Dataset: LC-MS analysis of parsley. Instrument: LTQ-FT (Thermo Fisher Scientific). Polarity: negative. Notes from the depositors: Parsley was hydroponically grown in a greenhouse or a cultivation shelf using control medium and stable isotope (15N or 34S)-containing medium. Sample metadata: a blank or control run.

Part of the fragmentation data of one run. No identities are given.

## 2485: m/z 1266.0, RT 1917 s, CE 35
1106.1	100
1219.7	17

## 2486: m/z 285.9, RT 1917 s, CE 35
170.1	3
226.4	3
229.1	4
239.9	100
242.1	15
249.8	4
257.9	8
267.8	8

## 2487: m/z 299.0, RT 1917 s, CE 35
253.1	100
254.9	5
276.6	4
281.4	5

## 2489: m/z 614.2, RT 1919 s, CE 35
546.6	8
567.9	50
570.7	14
578.8	12
582.8	15
590.8	9
594.1	4
595.6	100
596.6	9
604.5	25
614.0	18

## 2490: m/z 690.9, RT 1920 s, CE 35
502.4	11
554.7	8
556.0	9
561.4	45
600.9	6
644.8	39
654.9	52
658.3	69
666.4	29
667.6	14
672.7	100
681.6	25

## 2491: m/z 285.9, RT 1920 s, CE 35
214.0	4
239.3	10
239.9	100
241.8	6
248.0	5
249.1	3
249.9	3
267.1	5
268.2	6

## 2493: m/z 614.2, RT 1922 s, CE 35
364.1	29
405.1	38
517.9	13
525.9	36
529.8	13
567.9	64
570.2	100
575.0	54
591.9	73
596.7	54

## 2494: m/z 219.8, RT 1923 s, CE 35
145.9	5
157.1	4
173.0	4
175.9	6
183.2	4
183.9	8
185.1	5
197.6	3
201.1	42
201.9	100
205.0	9
219.8	6

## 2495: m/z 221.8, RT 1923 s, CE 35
176.0	5
177.2	4
177.9	24
180.2	4
203.7	100
222.0	3

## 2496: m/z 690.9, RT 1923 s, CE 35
585.8	43
616.8	13
618.6	20
620.1	29
632.9	11
645.0	98
646.1	21
648.0	80
654.8	14
660.4	17
667.9	62
672.1	56
672.9	44
674.6	25
675.7	100
688.9	25

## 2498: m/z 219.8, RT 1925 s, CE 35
92.8	3
157.0	5
175.9	9
184.1	4
192.2	4
192.9	3
201.3	100
201.9	93
203.0	3
205.0	16
220.2	11

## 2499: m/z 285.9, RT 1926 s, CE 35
239.9	100
241.2	4
267.8	9

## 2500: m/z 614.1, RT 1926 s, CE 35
335.8	15
467.9	14
512.5	21
521.5	58
530.9	17
546.1	22
556.9	70
568.2	22
581.9	100
591.6	100
595.4	25
604.4	40
605.8	29

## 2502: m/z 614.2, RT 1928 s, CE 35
254.6	30
258.2	20
440.1	16
485.2	40
553.1	24
567.9	82
568.7	33
574.6	18
581.0	9
582.4	13
585.8	100
588.8	38
595.8	87
597.0	11

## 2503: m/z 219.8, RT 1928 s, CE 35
172.9	4
175.4	10
181.9	3
184.0	9
191.7	5
201.3	100
202.0	81
203.2	3
204.9	5
220.1	16

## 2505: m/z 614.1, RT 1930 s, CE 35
325.9	22
470.0	29
514.5	7
518.2	11
525.7	19
530.3	20
531.5	21
551.8	59
568.1	21
568.7	22
570.4	100
584.6	42
586.6	10
592.0	20
596.1	8
597.9	6
605.9	56

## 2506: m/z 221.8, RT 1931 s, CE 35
100.9	3
175.9	20
177.5	10
178.1	17
186.0	21
203.2	43
204.0	100
204.9	8
206.4	5
222.0	13

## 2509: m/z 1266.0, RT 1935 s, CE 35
1244.1	49
1247.9	62
1259.5	100

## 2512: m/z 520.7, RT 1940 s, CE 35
458.9	7
465.4	8
475.0	100
476.5	25
486.3	11
489.7	10
491.0	19
503.1	16
511.4	75

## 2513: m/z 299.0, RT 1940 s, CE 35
253.1	100
281.2	6
283.5	4

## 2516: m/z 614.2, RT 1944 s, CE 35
502.8	57
533.6	25
549.1	10
569.0	75
570.3	61
575.7	15
584.9	48
586.4	14
596.1	100
596.8	20
605.2	47

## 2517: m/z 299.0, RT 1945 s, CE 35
185.2	3
253.1	100
255.2	10
281.1	3

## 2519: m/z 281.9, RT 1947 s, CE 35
236.0	100
238.1	22
245.9	11
254.0	3
264.0	11

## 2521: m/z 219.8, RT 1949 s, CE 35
82.9	8
128.3	6
157.1	4
174.0	8
201.1	30
202.0	100
219.7	8

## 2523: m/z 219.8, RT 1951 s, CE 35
146.1	5
154.0	4
176.0	7
183.4	4
191.3	9
201.2	71
201.9	100
202.9	5
204.9	20
219.9	11

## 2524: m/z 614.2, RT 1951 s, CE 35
283.6	76
355.3	11
378.0	11
469.8	7
515.5	12
524.5	10
529.1	39
547.1	18
550.5	13
568.0	37
570.4	14
571.1	24
590.7	40
591.9	100
593.6	14
596.1	48
597.0	80

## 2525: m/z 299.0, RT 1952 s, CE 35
207.1	5
213.0	4
253.0	100
281.0	6

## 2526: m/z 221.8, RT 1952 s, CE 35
158.8	5
175.9	15
177.7	16
179.3	6
180.0	4
183.9	9
185.7	10
203.8	100
205.5	11
207.1	29
216.1	7

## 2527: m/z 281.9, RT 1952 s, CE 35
236.0	100
238.0	10
245.9	11
254.1	7
264.0	11

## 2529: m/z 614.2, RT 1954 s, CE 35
183.2	31
504.1	19
527.0	8
530.0	35
546.7	100
553.1	24
569.0	22
570.6	12
578.2	17
579.7	27
590.8	89
595.9	90
596.8	35
